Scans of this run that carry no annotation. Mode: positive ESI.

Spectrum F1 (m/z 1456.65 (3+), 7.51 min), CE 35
1369.66/14.8
1375.24/25.4
1376.07/12.8
1381.04/32.5
1398.11/21.5
1400.72/14.1
1404.03/25.2
1407.06/31.5
1407.89/17.1
1409.53/43.5
1413.01/80.4
1413.81/25.7
1418.72/100.0
1419.46/62.1

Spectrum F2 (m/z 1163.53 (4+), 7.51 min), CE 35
1107.23/9.1
1131.16/13.8
1135.39/15.2
1419.12/8.0
1420.00/11.1
1432.08/8.6
1437.81/22.9
1438.65/20.0
1470.27/17.6
1471.16/8.2
1476.08/100.0
1476.98/60.4
1513.41/42.4
1514.34/24.4

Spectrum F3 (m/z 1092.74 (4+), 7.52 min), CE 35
1053.42/17.7
1055.80/18.8
1057.90/16.0
1060.24/33.4
1064.49/22.8
1364.28/10.3
1369.65/11.4
1375.58/28.3
1381.06/36.1
1381.85/23.7
1413.03/22.1
1413.96/19.6
1418.99/100.0
1419.88/40.6

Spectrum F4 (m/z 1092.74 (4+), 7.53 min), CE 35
1053.24/19.7
1055.72/19.8
1058.17/18.3
1060.26/32.4
1064.54/27.0
1375.33/16.1
1376.15/12.7
1381.30/45.3
1382.11/18.0
1413.07/19.3
1413.83/12.9
1419.01/100.0
1419.81/38.0
1420.44/13.3

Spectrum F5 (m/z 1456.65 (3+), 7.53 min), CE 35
1366.31/12.9
1369.95/16.6
1375.39/32.4
1381.13/30.3
1398.27/17.6
1403.77/26.0
1407.10/30.1
1407.84/16.9
1409.47/29.6
1410.20/12.4
1412.79/45.2
1413.58/52.6
1418.78/100.0
1419.51/58.1

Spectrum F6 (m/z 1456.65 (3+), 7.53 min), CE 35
1370.09/9.6
1375.57/17.6
1381.20/21.5
1381.97/14.9
1401.32/9.8
1403.78/12.5
1404.52/11.5
1407.41/28.1
1408.30/12.3
1409.69/21.8
1413.37/61.4
1414.33/17.1
1419.09/100.0
1419.93/32.6

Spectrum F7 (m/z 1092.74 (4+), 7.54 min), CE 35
1053.30/25.3
1055.86/29.2
1057.63/28.7
1060.27/30.6
1064.42/25.6
1065.13/21.2
1375.97/26.2
1381.25/76.1
1382.12/19.0
1413.03/31.6
1414.00/28.0
1418.78/100.0
1419.52/73.3
1420.19/21.4

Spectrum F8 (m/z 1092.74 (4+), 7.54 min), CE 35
1053.20/16.5
1056.08/28.3
1057.53/14.2
1060.31/31.9
1064.55/25.2
1375.44/17.2
1376.26/14.8
1381.09/32.0
1381.84/24.0
1413.12/19.1
1414.08/18.4
1419.01/100.0
1419.82/48.5
1420.63/14.4

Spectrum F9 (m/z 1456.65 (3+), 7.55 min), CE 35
1369.43/12.8
1375.45/19.1
1376.17/14.0
1380.96/18.5
1381.79/23.9
1398.48/13.0
1403.77/26.9
1407.32/39.1
1409.45/23.4
1410.21/19.8
1412.84/46.6
1413.52/46.9
1418.83/100.0
1419.59/51.3

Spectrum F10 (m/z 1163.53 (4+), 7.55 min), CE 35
1102.82/10.8
1107.21/11.7
1124.05/12.6
1130.93/13.0
1135.61/21.0
1437.97/28.3
1438.79/13.3
1469.96/16.8
1471.06/16.1
1476.03/100.0
1476.96/82.2
1513.45/50.5
1514.23/25.6
1514.91/11.2

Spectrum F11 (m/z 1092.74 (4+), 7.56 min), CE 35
1048.79/9.8
1053.25/17.2
1056.28/10.4
1057.52/23.6
1060.18/34.6
1064.50/24.8
1375.07/10.0
1375.95/19.1
1381.25/40.8
1382.10/18.7
1413.03/20.0
1413.98/15.3
1418.96/100.0
1419.83/44.6

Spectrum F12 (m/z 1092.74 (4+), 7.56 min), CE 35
1032.06/12.5
1053.45/16.4
1055.80/13.8
1057.68/21.7
1060.22/34.0
1064.67/37.6
1375.32/19.3
1376.12/10.8
1381.30/41.7
1382.25/20.3
1413.07/16.3
1413.99/19.0
1419.01/100.0
1419.90/53.5
